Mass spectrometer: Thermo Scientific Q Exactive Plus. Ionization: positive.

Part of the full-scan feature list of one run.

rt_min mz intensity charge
0.78 270.0637 5.5e5 -
0.78 395.0581 5.2e5 -
0.79 245.0741 3.9e6 -
0.79 85.0284 3.4e6 -
0.79 266.1231 3.3e6 -
0.79 264.1186 3.3e6 -
0.79 192.0863 3.1e6 -
0.79 192.0550 3.1e6 -
0.79 94.0650 3.0e6 -
0.79 97.0283 2.9e6 -
0.79 249.0367 2.7e6 -
0.79 156.0418 2.7e6 -
0.79 180.0864 2.6e6 -
0.79 131.5420 2.6e6 -
0.79 198.0886 2.6e6 -
0.79 233.0056 2.5e6 -
0.79 438.1709 2.5e6 -
0.79 164.0916 2.5e6 -
0.79 145.0493 2.4e6 -
0.79 270.1001 2.3e6 1
0.79 490.1755 2.2e6 -
0.79 270.1182 2.1e6 -
0.79 259.1398 1.9e6 -
0.79 301.1502 1.9e6 -
0.79 221.1129 1.7e6 -
0.79 187.0711 1.7e6 -
0.79 282.1178 1.6e6 -
0.79 112.9997 1.5e6 -
0.79 279.0472 1.4e6 -
0.79 183.0509 1.4e6 -
0.79 163.0602 1.3e6 -
0.79 206.0656 1.2e6 -
0.79 256.1023 1.2e6 -
0.79 584.1574 1.2e6 -
0.79 546.2011 1.0e6 -
0.79 264.1076 1.0e6 -
0.79 122.5367 9.7e5 -
0.79 143.0499 9.1e5 -
0.79 527.1570 7.5e5 -
0.80 249.1077 3.9e6 -
